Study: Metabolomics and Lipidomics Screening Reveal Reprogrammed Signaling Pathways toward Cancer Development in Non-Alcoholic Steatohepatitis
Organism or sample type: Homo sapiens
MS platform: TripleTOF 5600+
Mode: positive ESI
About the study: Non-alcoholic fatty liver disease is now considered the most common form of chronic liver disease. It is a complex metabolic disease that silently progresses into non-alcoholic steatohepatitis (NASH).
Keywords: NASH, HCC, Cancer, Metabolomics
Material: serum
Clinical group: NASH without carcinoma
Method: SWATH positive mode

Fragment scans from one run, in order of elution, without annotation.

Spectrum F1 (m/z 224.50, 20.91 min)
> 57.0707   139
> 67.0555   168
> 79.0550   162
> 91.0552   166
> 93.0709   279
> 95.0859   171
> 105.0706   219
> 107.0875   184
> 111.1168   136
> 119.0875   215
> 121.0295   181
> 131.0876   154
> 133.1003   164
> 135.1167   156
> 149.0253   999
> 149.0996   150
> 159.0680   349
> 161.1357   188
> 163.1515   270
> 173.0845   169
> 177.0590   171
> 203.1454   191
> 205.1590   737
> 206.1652   146
> 209.1660   143
> 217.1092   222
> 220.1839   228
> 221.1536   207

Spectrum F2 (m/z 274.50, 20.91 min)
> 57.0710   41
> 67.0555   29
> 81.0716   31
> 95.0867   32
> 119.0861   20
> 121.0284   47
> 121.1024   22
> 123.1169   21
> 149.0241   999
> 150.0264   109
> 151.1124   20
> 201.0460   24
> 205.0875   58
> 245.2312   23
> 253.2169   24
> 254.2478   72
> 256.3020   57
> 263.2390   32
> 270.2813   29

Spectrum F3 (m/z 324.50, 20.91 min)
> 57.0700   279
> 69.0705   334
> 95.0855   323
> 111.1155   417
> 112.8950   241
> 133.0956   256
> 147.0812   476
> 149.1312   293
> 151.0968   374
> 197.9276   234
> 199.1704   326
> 231.0738   236
> 253.2157   631
> 263.2335   299
> 281.2511   418
> 282.2498   326
> 285.2546   281
> 293.2058   236
> 299.2552   367
> 301.1401   393
> 304.3040   642
> 307.2530   420
> 309.1954   290
> 309.2570   291
> 310.2490   258
> 317.1182   362
> 317.2748   280
> 319.2834   999

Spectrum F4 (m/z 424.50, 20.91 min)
> 129.0191   136
> 139.0034   107
> 185.0830   222
> 259.1584   148
> 277.2185   120
> 313.2726   144
> 357.2823   143
> 359.2953   238
> 361.3108   107
> 375.2890   185
> 377.3070   268
> 387.3158   302
> 389.3400   236
> 391.3265   102
> 395.3018   113
> 401.3130   164
> 403.3446   254
> 404.3493   96
> 405.3313   303
> 407.3431   148
> 408.2909   111
> 409.2964   118
> 413.3087   999
> 414.3100   443
> 415.3171   432
> 417.3041   111
> 419.3269   150
> 421.3492   213

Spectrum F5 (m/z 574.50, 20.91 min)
> 279.2323   686
> 280.2361   176
> 517.3837   265
> 519.4026   212
> 535.4008   278
> 537.4118   211
> 543.4761   180
> 545.4907   290
> 550.3585   195
> 550.6299   330
> 551.3654   396
> 553.4177   223
> 555.3600   306
> 557.3730   546
> 557.4520   205
> 558.3765   242
> 559.4720   999
> 560.4780   474
> 561.4860   855
> 562.4879   371
> 563.4181   229
> 563.4998   252
> 564.3948   296
> 565.4189   241
> 569.4299   193
> 570.4474   202
> 571.3389   582
> 572.3444   238

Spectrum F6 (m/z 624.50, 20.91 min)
> 281.2489   165
> 355.0704   289
> 591.4627   119
> 600.4641   116
> 601.4720   250
> 602.4719   108
> 603.4692   366
> 604.4989   107
> 605.4274   228
> 606.4421   176
> 607.4476   371
> 608.4487   152
> 609.4562   224
> 610.1847   377
> 610.4421   121
> 611.1829   351
> 611.3397   114
> 612.1916   180
> 613.4210   140
> 614.4762   103
> 615.4426   421
> 616.4494   198
> 617.4553   523
> 618.4674   355
> 619.4812   999
> 620.4833   386
> 621.4111   192
> 621.4873   125

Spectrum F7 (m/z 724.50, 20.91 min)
> 184.0746   999
> 185.0779   91
> 309.2831   44
> 547.3329   36
> 680.4539   49
> 701.5590   822
> 702.5600   563
> 703.5567   215
> 704.5364   42
> 705.4517   39
> 705.5854   39
> 706.4419   34
> 706.5510   57
> 707.5368   41
> 709.4357   53
> 711.4576   74
> 712.4611   54
> 714.5341   140
> 715.4398   40
> 715.5335   83
> 716.4482   41
> 716.5340   57
> 717.5641   103
> 718.4903   47
> 718.5869   40
> 719.5050   54
> 720.5737   51
> 722.5316   84

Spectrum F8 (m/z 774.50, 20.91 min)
> 184.0738   365
> 185.0777   77
> 737.4482   44
> 738.4550   23
> 739.4678   20
> 756.5597   90
> 757.5733   68
> 758.5712   999
> 759.5768   611
> 760.5842   506
> 761.5892   205
> 762.5948   58
> 766.5590   20
> 767.4986   37
> 768.5425   37
> 771.5773   31

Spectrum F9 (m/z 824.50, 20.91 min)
> 162.9531   44
> 184.0735   545
> 185.0770   47
> 761.4559   108
> 762.4546   46
> 765.4834   45
> 785.4642   45
> 800.5436   91
> 801.5500   77
> 804.5475   308
> 805.5512   213
> 806.5714   999
> 807.5767   569
> 808.5843   725
> 809.5878   383
> 810.6035   559
> 811.5201   68
> 811.6340   338
> 812.5267   50
> 812.6214   292
> 813.5826   131
> 813.6600   46
> 814.5981   94
> 818.5166   55
> 819.5649   47
> 820.5303   676
> 821.5306   421
> 822.5314   253

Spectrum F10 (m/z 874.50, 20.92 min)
> 599.5024   284
> 603.5335   198
> 627.5359   553
> 796.5236   420
> 815.4891   223
> 820.5302   201
> 850.5612   422
> 850.6446   187
> 851.5844   350
> 852.5406   513
> 853.5577   212
> 855.5380   999
> 856.5073   351
> 856.5675   562
> 857.5473   290
> 858.5574   212
> 859.5361   425
> 860.6125   219
> 862.5812   195
> 863.5475   201
> 864.5275   182
> 866.5720   256
> 867.4904   189
> 868.5784   329
> 869.4991   220
> 870.5655   617
> 871.5322   219
> 872.5298   465

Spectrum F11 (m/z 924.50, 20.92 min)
> 475.3471   217
> 489.3580   192
> 491.3305   249
> 627.5341   999
> 628.5380   508
> 629.5405   205
> 796.5287   275
> 887.5849   205
> 901.5246   215
> 901.5901   192
> 902.5317   268
> 903.5568   301
> 904.5137   208
> 904.6678   177
> 905.5167   199
> 906.6600   231
> 907.2667   201
> 908.2446   185
> 909.5289   271
> 909.5859   216
> 910.5486   224
> 912.4933   270
> 913.5855   270
> 914.5866   394
> 916.6111   209
> 918.5868   178
> 919.5956   225
> 921.5050   209

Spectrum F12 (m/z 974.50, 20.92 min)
> 489.3525   728
> 501.3141   360
> 503.3163   410
> 505.3354   772
> 506.3275   410
> 513.2941   343
> 513.3531   373
> 527.3123   471
> 529.2759   360
> 529.3469   297
> 531.3630   421
> 533.3763   430
> 543.2908   310
> 547.3347   364
> 954.5817   355
> 955.5890   399
> 956.6425   440
> 958.6093   495
> 963.4899   330
> 964.7125   999
> 965.5158   458
> 965.7076   747
> 966.6069   347
> 966.7206   304
> 967.5568   416
> 967.7193   374
> 970.5972   539
> 972.6355   387

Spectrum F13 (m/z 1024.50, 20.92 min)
> 505.3227   627
> 527.3182   471
> 529.2658   547
> 533.3842   570
> 543.2934   789
> 547.3422   925
> 549.3493   577
> 557.3906   561
> 563.3168   566
> 569.3050   664
> 575.3639   628
> 796.5232   582
> 820.5203   495
> 1000.6624   889
> 1001.6386   521
> 1003.4922   494
> 1004.6749   522
> 1005.3505   571
> 1005.5993   679
> 1007.4930   495
> 1007.6497   499
> 1010.9358   708
> 1011.6769   602
> 1014.5665   574
> 1015.6193   678
> 1016.7193   603
> 1019.6032   657
> 1021.5982   999

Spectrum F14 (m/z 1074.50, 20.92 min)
> 505.3314   709
> 563.3138   463
> 589.2955   491
> 607.3432   441
> 619.4958   580
> 635.4625   643
> 796.5124   999
> 1051.7593   436
> 1052.5225   707
> 1053.6882   484
> 1054.8805   436
> 1055.5930   436
> 1055.6416   439
> 1056.6777   437
> 1058.6509   858
> 1058.8562   437
> 1059.6152   442
> 1061.6831   489
> 1062.6628   535
> 1063.6499   880
> 1064.7688   443
> 1065.6248   439
> 1065.7065   439
> 1066.7777   487
> 1067.5284   441
> 1069.6315   932
> 1071.6790   567
> 1072.7969   540

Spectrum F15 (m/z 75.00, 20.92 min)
> 51.0221   30
> 52.0195   71
> 53.0025   150
> 53.0380   41
> 59.0503   999
> 60.0475   103
> 60.0816   32
> 61.0314   102
> 68.0516   22
> 69.0450   103
> 70.0663   91
> 72.0432   31

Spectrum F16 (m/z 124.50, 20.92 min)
> 55.0559   140
> 59.0507   999
> 59.0729   128
> 60.0501   105
> 61.0634   103
> 65.0397   295
> 66.0453   81
> 67.0560   101
> 70.0651   96
> 72.0815   170
> 73.0663   155
> 77.0392   190
> 79.0558   175
> 86.1004   84
> 91.0544   126
> 93.0605   139
> 96.0819   121
> 97.0621   113
> 102.0465   83
> 106.0678   157
> 107.0686   85
> 108.0843   90
> 109.0140   94
> 111.0894   91
> 114.0927   136
> 118.0876   831
> 121.0297   254
> 122.0987   246

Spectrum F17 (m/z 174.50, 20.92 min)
> 55.0543   103
> 57.0701   79
> 69.0713   80
> 73.0653   109
> 81.0716   84
> 89.0658   88
> 91.0545   157
> 102.0930   128
> 107.0846   143
> 117.0570   113
> 130.0638   109
> 133.0719   132
> 135.0443   158
> 135.1026   149
> 141.0567   82
> 149.0241   354
> 152.0677   79
> 157.0889   84
> 158.0975   143
> 158.1538   999
> 159.1579   111
> 160.0863   84
> 162.1136   176
> 163.0385   170
> 163.1241   109
> 166.0879   82
> 170.1010   118
> 172.1096   84

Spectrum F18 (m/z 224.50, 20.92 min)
> 81.0705   255
> 91.0557   276
> 93.0710   317
> 95.0858   231
> 105.0702   221
> 107.0866   201
> 119.0849   167
> 121.0315   179
> 121.1032   189
> 129.0689   195
> 131.0836   182
> 133.1007   290
> 135.0799   137
> 135.1147   181
> 145.1008   245
> 147.1184   174
> 149.0236   999
> 149.0925   135
> 159.0651   180
> 163.1443   216
> 177.1260   144
> 203.1408   163
> 205.1590   752
> 207.1710   228
> 214.0915   149
> 217.1045   155
> 219.1733   188
> 220.1839   373

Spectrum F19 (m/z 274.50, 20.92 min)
> 57.0691   42
> 67.0535   24
> 81.0692   32
> 95.0858   28
> 121.0264   37
> 149.0221   999
> 150.0253   108
> 205.0851   58
> 254.2482   71
> 256.3010   52
> 263.2369   28
> 270.2759   54

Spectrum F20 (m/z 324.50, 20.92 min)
> 57.0693   300
> 69.0698   284
> 91.0562   288
> 95.0846   339
> 111.1155   294
> 121.1023   312
> 133.0973   298
> 135.1172   278
> 147.0821   534
> 199.1665   337
> 245.2281   301
> 253.2168   999
> 263.2379   319
> 277.2127   296
> 282.2441   321
> 285.2476   372
> 287.2325   277
> 299.2602   284
> 301.1377   519
> 304.3038   800
> 305.2444   278
> 307.2552   295
> 311.2388   346
> 312.3521   329
> 317.1219   525
> 317.2557   299
> 319.2743   736
> 320.2865   317

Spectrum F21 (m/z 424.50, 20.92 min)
> 129.0191   112
> 185.0816   142
> 259.1560   91
> 277.2187   130
> 313.2752   129
> 329.1607   81
> 357.2768   139
> 359.2976   158
> 375.2928   155
> 377.3045   164
> 385.3106   80
> 387.3195   254
> 388.3136   80
> 389.3362   179
> 391.3206   99
> 393.3120   125
> 395.2955   137
> 403.3391   157
> 405.3315   269
> 407.3356   135
> 409.3087   99
> 411.3290   91
> 413.3076   999
> 414.3064   355
> 415.3163   259
> 417.3178   108
> 419.3179   136
> 421.3400   144

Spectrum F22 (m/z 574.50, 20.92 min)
> 279.2338   756
> 280.2379   189
> 281.2452   189
> 499.3770   177
> 517.3884   168
> 519.3993   302
> 535.3964   269
> 537.4108   209
> 545.4861   286
> 550.3602   186
> 550.6304   263
> 551.3700   346
> 553.4193   264
> 555.3616   386
> 557.3714   532
> 557.4501   212
> 558.3737   228
> 559.4729   999
> 560.4746   546
> 561.4884   711
> 562.4885   508
> 563.3193   171
> 563.4186   226
> 563.4929   202
> 564.4059   256
> 569.4299   179
> 570.4545   167
> 571.3408   501

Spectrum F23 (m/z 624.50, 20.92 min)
> 281.2507   186
> 355.0713   324
> 356.0695   120
> 591.4694   120
> 601.3963   164
> 601.4817   304
> 603.4124   194
> 603.4966   265
> 605.4346   288
> 606.4429   173
> 607.4440   399
> 608.4531   156
> 609.4650   241
> 610.1861   567
> 610.4484   139
> 611.1871   298
> 612.1855   238
> 613.4271   175
> 614.4794   157
> 615.4413   738
> 616.4404   242
> 617.4536   703
> 618.4628   262
> 619.4800   999
> 620.4927   454
> 621.4233   278
> 621.4901   211
> 622.4747   191

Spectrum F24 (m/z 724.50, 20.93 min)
> 133.0863   47
> 184.0754   999
> 185.0765   97
> 503.3051   59
> 547.3371   45
> 680.4453   47
> 681.4570   41
> 701.4124   50
> 701.5629   984
> 702.5593   642
> 703.5670   309
> 704.5499   127
> 705.4462   43
> 705.5586   97
> 706.5364   80
> 709.4544   66
> 711.4905   72
> 712.5001   42
> 713.4443   67
> 714.5406   137
> 715.5468   72
> 716.5200   58
> 717.5841   62
> 718.5084   59
> 718.5863   40
> 719.5423   111
> 721.5475   42
> 722.5364   54

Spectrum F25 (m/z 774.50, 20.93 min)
> 184.0736   365
> 185.0774   82
> 721.4694   24
> 737.4517   60
> 738.4539   24
> 739.4609   25
> 751.5582   26
> 756.5554   95
> 757.5708   60
> 758.5703   999
> 759.5748   686
> 760.5829   527
> 761.5897   225
> 762.5961   72
> 766.5727   28
> 767.4853   58
> 768.4996   25
> 768.5624   23
> 769.5641   32
> 770.5530   45
> 771.5806   23

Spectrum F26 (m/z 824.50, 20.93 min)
> 184.0747   533
> 185.0770   65
> 761.4504   163
> 762.4590   62
> 763.4643   64
> 785.4571   40
> 800.5474   55
> 801.5795   47
> 802.5399   53
> 804.5514   274
> 805.5541   189
> 806.5718   999
> 807.5758   508
> 808.5857   734
> 809.5916   352
> 810.5994   584
> 811.5023   44
> 811.6113   359
> 812.5091   41
> 812.6170   303
> 813.6186   171
> 814.5490   57
> 816.5707   37
> 817.5863   42
> 818.5492   78
> 820.5295   688
> 821.5323   359
> 822.5363   253

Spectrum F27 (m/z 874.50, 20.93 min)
> 599.5006   396
> 600.5115   186
> 603.5317   349
> 627.5350   478
> 796.5342   358
> 850.5853   557
> 851.5557   358
> 853.4987   210
> 854.5055   242
> 855.5518   999
> 856.4934   198
> 856.5541   347
> 857.5389   186
> 858.5493   516
> 859.5168   261
> 860.5295   211
> 861.5355   224
> 861.6188   211
> 862.5060   224
> 862.6031   310
> 863.5765   249
> 864.5435   317
> 868.5888   411
> 869.4734   194
> 870.5449   688
> 871.0828   212
> 871.5433   250
> 872.5480   281

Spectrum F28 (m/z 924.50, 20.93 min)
> 284.3317   204
> 475.3358   249
> 476.3449   263
> 489.3548   362
> 491.3083   217
> 627.5353   999
> 628.5348   525
> 630.5593   204
> 796.5339   406
> 797.5176   203
> 887.5708   331
> 900.5775   332
> 901.5115   264
> 902.5786   264
> 903.0500   255
> 903.5594   431
> 905.5938   236
> 906.0790   215
> 906.6175   393
> 908.6400   216
> 909.5398   521
> 910.5594   532
> 912.4846   227
> 912.6031   275
> 913.5533   257
> 914.5933   256
> 922.0154   267
> 922.6724   227

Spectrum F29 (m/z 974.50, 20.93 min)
> 489.3499   483
> 491.3059   394
> 503.3069   700
> 505.3262   942
> 509.3709   794
> 510.3772   469
> 525.3507   704
> 527.3052   433
> 529.3136   423
> 531.3554   594
> 533.3954   503
> 543.2869   474
> 953.6466   763
> 956.6523   413
> 957.5850   505
> 957.6815   382
> 962.6412   397
> 963.4487   384
> 963.6133   428
> 964.4538   384
> 964.7143   999
> 965.6898   385
> 966.6749   401
> 967.5287   477
> 967.6702   662
> 968.6436   495
> 969.5353   416
> 970.6254   477

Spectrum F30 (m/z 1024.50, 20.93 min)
> 489.3520   431
> 503.3222   465
> 505.3230   483
> 525.3497   643
> 543.2911   729
> 545.3063   565
> 547.3471   504
> 549.3541   549
> 565.2747   450
> 567.3029   420
> 569.3193   591
> 1001.7015   456
> 1002.4041   533
> 1002.6334   475
> 1007.5871   434
> 1009.6656   683
> 1011.5463   436
> 1011.6662   643
> 1012.6650   478
> 1013.7063   413
> 1015.6173   766
> 1016.6322   413
> 1017.6846   999
> 1019.6461   538
> 1020.3120   455
> 1020.5669   455
> 1021.6199   919
> 1022.7207   414

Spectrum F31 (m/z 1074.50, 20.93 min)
> 549.3666   506
> 573.3475   941
> 585.2832   446
> 615.3076   684
> 617.4537   403
> 635.4688   485
> 796.5253   802
> 798.5186   458
> 1051.6539   624
> 1053.6506   999
> 1054.6709   672
> 1055.6810   948
> 1057.6400   523
> 1058.6356   598
> 1059.6304   550
> 1060.6271   806
> 1061.6024   427
> 1061.6499   528
> 1062.3240   499
> 1062.6185   452
> 1063.8312   452
> 1065.6526   702
> 1067.6908   581
> 1068.6775   606
> 1069.4333   453
> 1069.5767   554
> 1070.6282   606
> 1072.8094   503

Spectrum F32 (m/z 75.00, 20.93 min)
> 50.0146   28
> 53.0032   151
> 53.0398   23
> 55.0568   22
> 58.0642   36
> 58.8700   42
> 59.0499   999
> 60.0504   84
> 60.0814   33
> 61.0292   100
> 61.0536   31
> 65.0389   26
> 69.0448   117
> 70.0666   54

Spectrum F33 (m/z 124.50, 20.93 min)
> 51.0239   80
> 55.0550   117
> 57.0661   68
> 58.0654   221
> 59.0500   999
> 59.0729   91
> 61.0320   63
> 65.0393   428
> 72.0825   360
> 73.0655   344
> 77.0400   182
> 79.0534   133
> 84.0799   81
> 89.0620   61
> 91.0544   103
> 93.0316   104
> 93.0573   148
> 103.0565   117
> 106.0663   67
> 107.0658   119
> 108.0799   119
> 109.0140   108
> 114.0927   176
> 118.0878   632
> 119.0877   126
> 121.0298   220
> 121.0906   101
> 122.0978   212

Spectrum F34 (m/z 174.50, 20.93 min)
> 57.0699   81
> 77.0383   82
> 91.0547   99
> 93.0700   85
> 94.0724   91
> 102.0915   154
> 117.0556   104
> 119.0854   94
> 121.0276   126
> 133.0700   150
> 135.0458   142
> 135.1113   112
> 145.0688   103
> 149.0231   452
> 150.0323   79
> 151.1099   83
> 156.0783   104
> 158.1535   999
> 159.0956   96
> 159.1557   128
> 161.0989   135
> 162.1204   106
> 163.0414   93
> 163.1287   159
> 169.1167   81
> 170.0967   173
> 171.1009   78
> 172.1091   154

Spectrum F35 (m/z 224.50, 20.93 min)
> 55.0538   128
> 67.0540   125
> 77.0379   130
> 79.0537   164
> 81.0690   193
> 91.0540   140
> 93.0682   272
> 105.0674   205
> 107.0841   204
> 119.0849   159
> 121.0284   155
> 121.1014   170
> 129.0660   124
> 133.1002   184
> 149.0219   979
> 149.0959   133
> 159.0647   193
> 161.1342   127
> 163.1466   195
> 177.0559   152
> 205.1569   999
> 206.1645   164
> 207.1718   190
> 214.0907   126
> 217.1080   245
> 219.1739   189
> 220.1809   200
> 221.1569   190

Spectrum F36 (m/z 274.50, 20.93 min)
> 57.0693   35
> 67.0535   38
> 81.0688   37
> 95.0845   44
> 107.0825   22
> 109.0995   22
> 121.0274   41
> 121.1016   22
> 123.1146   26
> 135.1154   22
> 147.1161   21
> 149.0228   999
> 150.0255   139
> 205.0853   56
> 245.2247   31
> 251.1989   20
> 253.2162   23
> 254.2469   61
> 255.2449   20
> 256.2986   56
> 263.2349   41
> 270.2798   38

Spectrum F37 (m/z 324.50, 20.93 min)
> 69.0698   255
> 95.0847   242
> 109.0998   255
> 111.1151   294
> 123.1156   245
> 133.0945   298
> 135.1179   256
> 147.0798   425
> 151.0978   447
> 173.1298   270
> 199.1637   493
> 225.2230   290
> 253.2187   999
> 279.2343   237
> 281.2495   270
> 282.2556   238
> 285.2430   560
> 287.2295   280
> 299.2612   524
> 301.1375   407
> 304.3023   763
> 305.3038   273
> 307.2413   400
> 309.2725   242
> 317.1151   351
> 317.2556   302
> 319.2668   924
> 320.2732   246

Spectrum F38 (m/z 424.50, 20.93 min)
> 129.0185   102
> 133.0959   83
> 185.0827   113
> 277.2169   162
> 313.2761   85
> 357.2815   102
> 359.2945   180
> 367.3005   90
> 375.2959   144
> 377.3126   205
> 383.3000   85
> 387.3173   230
> 389.3093   107
> 389.3410   148
> 395.3010   108
> 397.3210   85
> 401.3169   145
> 403.3422   229
> 405.3385   264
> 407.3428   102
> 409.3079   88
> 411.3246   108
> 413.3072   999
> 414.3105   447
> 415.3343   357
> 417.3287   145
> 419.3154   205
> 421.3413   155

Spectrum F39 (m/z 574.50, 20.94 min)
> 279.2338   595
> 280.2365   150
> 517.3961   135
> 519.4056   175
> 535.4016   157
> 537.4171   125
> 545.4935   168
> 550.3664   160
> 550.6329   231
> 551.3715   272
> 553.4042   291
> 555.3591   196
> 557.3772   438
> 557.4586   141
> 558.3793   163
> 559.4737   999
> 560.4767   420
> 561.4839   590
> 562.4929   215
> 563.3185   130
> 563.4275   202
> 563.5059   152
> 564.3931   145
> 567.3175   177
> 569.3153   128
> 569.4241   152
> 571.3417   402
> 572.3434   132

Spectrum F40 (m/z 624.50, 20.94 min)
> 281.2490   160
> 355.0702   283
> 591.4644   135
> 600.4627   151
> 601.3920   177
> 601.4764   238
> 603.4005   142
> 603.4724   243
> 605.4204   372
> 607.4383   370
> 608.4490   142
> 609.4541   360
> 610.1859   471
> 610.4522   134
> 611.1860   298
> 612.1830   186
> 613.3309   125
> 613.4330   147
> 614.4753   228
> 615.3699   147
> 615.4377   449
> 616.4366   306
> 617.4539   752
> 618.4619   239
> 619.4794   999
> 620.4850   435
> 621.4101   131
> 621.4736   256

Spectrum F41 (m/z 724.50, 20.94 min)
> 184.0730   999
> 185.0760   98
> 309.2794   34
> 503.3052   45
> 547.3371   35
> 680.4453   38
> 701.5563   922
> 702.5523   645
> 703.5552   268
> 704.5608   113
> 705.4660   34
> 705.5702   59
> 706.5286   66
> 707.5280   46
> 709.3825   58
> 711.3994   48
> 711.4938   66
> 712.4981   47
> 713.4930   39
> 714.5232   88
> 715.5383   79
> 716.5517   37
> 717.5555   56
> 718.5009   36
> 718.5636   65
> 719.5634   47
> 720.5781   42
> 722.5354   68

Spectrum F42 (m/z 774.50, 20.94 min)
> 184.0738   367
> 185.0780   75
> 737.4523   52
> 738.4531   22
> 752.5403   23
> 756.5626   79
> 757.5673   62
> 758.5688   999
> 759.5739   641
> 760.5845   519
> 761.5881   223
> 762.5900   68
> 764.5562   20
> 766.5692   26
> 767.5021   41
> 768.5759   33
> 770.5641   43

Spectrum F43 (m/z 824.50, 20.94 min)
> 184.0752   550
> 185.0779   59
> 758.5708   58
> 761.4555   108
> 762.4507   48
> 763.4603   41
> 765.4838   50
> 800.5612   89
> 801.5554   41
> 804.5546   290
> 805.5479   150
> 806.5712   999
> 807.5734   507
> 808.5882   697
> 809.5892   416
> 810.6030   587
> 811.4962   44
> 811.6221   345
> 812.6342   276
> 813.5294   41
> 813.6147   149
> 814.5808   77
> 817.5961   50
> 818.5269   43
> 819.5914   46
> 820.5295   628
> 821.5303   367
> 822.5349   218

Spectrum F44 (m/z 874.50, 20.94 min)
> 599.5026   511
> 600.5193   376
> 603.5368   561
> 627.5430   373
> 781.5506   350
> 797.5289   465
> 851.5178   343
> 851.6171   413
> 852.5638   436
> 853.5639   551
> 855.5457   999
> 856.5006   403
> 856.5665   749
> 857.5621   726
> 859.5309   380
> 861.5054   402
> 862.0859   320
> 862.4949   393
> 862.6000   601
> 863.5872   520
> 864.5115   531
> 865.6121   426
> 866.5476   369
> 870.4875   337
> 870.5862   499
> 871.0655   568
> 871.5607   440
> 874.5060   372

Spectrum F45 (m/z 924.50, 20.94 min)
> 479.3170   178
> 487.3299   174
> 627.5353   999
> 628.5247   594
> 796.5324   288
> 901.2244   288
> 901.5344   335
> 903.0548   199
> 903.5294   367
> 904.6204   391
> 905.5267   191
> 906.5923   168
> 907.0895   260
> 908.2414   214
> 908.5912   184
> 909.5247   254
> 909.5853   161
> 911.5922   291
> 912.5411   177
> 914.6124   293
> 915.0670   300
> 915.6488   177
> 918.4569   169
> 919.6300   200
> 920.6491   162
> 921.4919   255
> 921.6163   170
> 922.6851   185

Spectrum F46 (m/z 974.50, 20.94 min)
> 475.3410   341
> 487.3325   252
> 489.3500   439
> 505.3211   589
> 509.3806   401
> 515.3767   277
> 525.3417   475
> 527.3088   417
> 529.2815   263
> 533.3751   527
> 543.2897   364
> 547.3381   514
> 796.5205   452
> 952.6294   429
> 953.6071   312
> 954.6152   261
> 955.6210   390
> 956.5175   338
> 956.6248   470
> 958.5190   287
> 963.6613   354
> 964.7239   999
> 965.7191   485
> 966.6956   263
> 967.7046   578
> 968.6802   287
> 969.6034   302
> 972.6626   409

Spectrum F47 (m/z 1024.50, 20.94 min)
> 489.3492   396
> 505.3327   543
> 507.3578   413
> 509.3828   536
> 519.4053   308
> 525.3573   999
> 529.3398   399
> 531.3610   423
> 533.3801   459
> 547.3464   950
> 549.3524   487
> 555.3551   376
> 563.3203   401
> 569.3137   333
> 573.3626   462
> 575.3801   359
> 579.3965   324
> 585.2956   408
> 798.5536   352
> 1003.6187   321
> 1005.5251   337
> 1007.7010   335
> 1009.6334   307
> 1011.6347   430
> 1015.6298   493
> 1018.6717   538
> 1019.7511   367
> 1022.6558   508

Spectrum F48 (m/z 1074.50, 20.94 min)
> 525.3597   709
> 555.3856   362
> 569.3065   436
> 591.2920   479
> 619.4739   648
> 635.4696   373
> 796.5217   657
> 797.5060   516
> 820.5341   383
> 1050.7426   684
> 1051.5431   502
> 1051.7017   593
> 1053.5431   501
> 1054.8696   686
> 1055.0215   412
> 1055.5800   999
> 1056.5594   411
> 1057.7072   390
> 1058.7113   661
> 1060.6613   551
> 1061.7094   414
> 1063.6150   641
> 1066.7202   642
> 1067.5020   365
> 1068.6351   366
> 1069.7633   970
> 1070.7997   781
> 1072.7267   733

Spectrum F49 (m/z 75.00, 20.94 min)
> 50.0142   30
> 51.0225   37
> 53.0031   101
> 53.0390   22
> 58.0674   32
> 58.8733   21
> 59.0503   999
> 60.0525   87
> 60.0837   20
> 61.0310   133
> 63.9948   30
> 67.0530   42
> 69.0466   104
> 70.0664   57

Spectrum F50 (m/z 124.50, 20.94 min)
> 55.0557   115
> 56.0516   95
> 58.0664   616
> 59.0498   966
> 59.0729   242
> 60.0521   136
> 65.0392   430
> 70.0655   148
> 72.0808   173
> 73.0662   226
> 77.0394   223
> 79.0534   103
> 80.0499   88
> 91.0538   174
> 93.0625   133
> 103.0543   101
> 106.0644   102
> 107.0739   148
> 108.0819   120
> 114.0631   135
> 114.0939   94
> 115.0556   153
> 117.0777   175
> 118.0872   999
> 119.0910   242
> 121.0301   206
> 121.0866   201
> 122.0964   220

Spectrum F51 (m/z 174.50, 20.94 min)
> 73.0639   143
> 77.0373   117
> 91.0532   110
> 93.0637   193
> 102.0904   118
> 105.0691   98
> 107.0823   116
> 121.0269   142
> 129.0677   100
> 131.0747   154
> 133.0660   123
> 135.0417   255
> 135.1086   226
> 143.0747   143
> 149.0238   497
> 150.0264   121
> 153.0877   105
> 153.1314   132
> 156.0815   113
> 158.0978   162
> 158.1526   999
> 159.1578   104
> 160.0909   208
> 161.1009   153
> 162.1190   118
> 163.1309   147
> 170.0920   143
> 172.1046   115
